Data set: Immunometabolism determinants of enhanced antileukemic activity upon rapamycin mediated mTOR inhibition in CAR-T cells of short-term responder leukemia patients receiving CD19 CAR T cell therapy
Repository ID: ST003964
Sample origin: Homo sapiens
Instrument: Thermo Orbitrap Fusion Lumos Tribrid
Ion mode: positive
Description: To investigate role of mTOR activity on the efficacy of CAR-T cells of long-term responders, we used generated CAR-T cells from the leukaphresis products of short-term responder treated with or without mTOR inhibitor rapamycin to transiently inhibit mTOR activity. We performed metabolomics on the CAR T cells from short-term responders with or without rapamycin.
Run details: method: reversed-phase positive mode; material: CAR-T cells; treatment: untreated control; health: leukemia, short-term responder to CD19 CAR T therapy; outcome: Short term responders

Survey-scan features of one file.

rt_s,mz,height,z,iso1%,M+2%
859,474.3061,2.9e5,-,-,-
860,163.0753,1.1e6,-,-,-
860,156.9906,7.0e5,-,-,-
860,243.1228,4.0e5,-,-,-
860,207.1014,4.0e5,-,-,-
860,153.1274,3.8e5,-,-,-
860,214.2166,3.7e5,-,-,-
860,344.2066,3.5e5,-,-,-
860,518.3324,3.3e5,-,-,-
860,637.4686,1.5e6,2,54,-
860,355.0700,5.0e5,-,-,-
860,298.2743,4.7e5,-,-,-
860,428.3371,4.7e5,-,-,-
860,411.3107,4.3e5,-,-,-
860,167.0703,3.9e5,-,-,-
860,321.2790,3.6e5,-,-,-
860,111.0440,3.5e5,-,-,-
860,343.1538,3.3e5,-,-,-
860,745.5578,3.2e5,-,-,-
860,327.2531,3.1e5,-,-,-
860,451.2309,3.1e5,-,-,-
860,313.2008,3.0e5,-,-,-
861,504.3092,7.0e5,-,-,-
861,848.6299,6.5e5,-,-,-
861,372.3107,5.2e5,-,-,-
861,467.3001,4.9e5,-,-,-
861,411.2742,4.5e5,-,-,-
861,203.1430,4.1e5,-,-,-
861,445.2415,3.8e5,-,-,-
861,281.2111,3.7e5,-,-,-
861,433.2934,3.6e5,-,-,-
861,571.3095,3.6e5,-,-,-
861,364.2696,3.6e5,-,-,-
861,279.0935,3.5e5,-,-,-
861,283.1156,3.4e5,-,-,-
862,354.3367,1.1e6,-,-,-
862,389.2688,8.0e5,-,-,-
862,394.3291,5.9e5,-,-,-
862,357.3001,5.6e5,-,-,-
862,417.2101,5.0e5,-,-,-
862,100.0136,4.9e5,-,-,-
862,253.2162,4.6e5,-,-,-
862,151.0866,3.8e5,-,-,-
862,507.2947,3.7e5,-,-,-
862,222.1491,3.5e5,-,-,-
862,372.3472,1.4e6,1,27,-
862,197.1536,4.3e5,-,-,-
862,346.1858,3.4e5,-,-,-
863,225.1487,4.3e5,-,-,-
863,329.0053,4.0e5,-,-,-
863,505.3144,3.8e5,-,-,-
863,465.2464,3.6e5,-,-,-
863,177.0911,3.6e5,-,-,-
863,415.2325,3.0e5,-,-,-
863,100.0131,4.1e5,-,-,-
863,393.2280,3.7e5,-,-,-
863,287.1480,3.3e5,-,-,-
863,191.1431,3.1e5,-,-,-
864,309.2790,8.0e5,-,-,-
864,277.1797,6.7e5,-,-,-
864,787.6681,5.9e5,-,-,-
864,339.2713,4.3e5,-,-,-
864,371.1680,3.8e5,-,-,-
865,544.3401,1.5e6,1,45,-
865,429.0888,8.2e5,-,-,-
865,291.2686,6.2e5,-,-,-
865,692.3774,5.8e5,-,-,-
865,165.1274,3.5e5,-,-,-
865,194.1175,3.3e5,-,-,-
865,543.2782,2.9e5,-,-,-
865,615.4555,1.7e6,2,70,-
865,757.5572,7.1e5,-,-,-
865,427.2688,4.9e5,-,-,-
865,439.2694,4.3e5,-,-,-
865,483.2949,3.8e5,-,-,-
865,137.0597,3.3e5,-,-,-
865,271.1157,3.1e5,-,-,-
866,499.2887,4.3e5,-,-,-
866,620.4373,3.2e5,-,-,-
866,587.3043,3.0e5,-,-,-
866,594.4453,6.0e5,-,-,-
866,330.1608,5.2e5,-,-,-
866,484.3840,5.0e5,-,-,-
866,321.1685,4.1e5,-,-,-
866,575.3037,3.4e5,-,-,-
866,358.2953,3.2e5,-,-,-
866,173.1324,3.1e5,-,-,-
866,199.0965,3.0e5,-,-,-
867,421.2328,1.0e6,-,-,-
867,299.1621,9.3e5,-,-,-
867,122.1004,6.9e5,-,-,-
867,423.2748,4.5e5,-,-,-
867,100.0135,4.4e5,-,-,-
867,346.1858,4.4e5,-,-,-
867,495.3295,3.5e5,-,-,-
867,500.3587,3.1e5,-,-,-
867,475.2522,2.9e5,-,-,-
867,532.3120,2.9e5,-,-,-
868,343.2857,1.5e6,-,-,-
868,269.2111,8.6e5,-,-,-
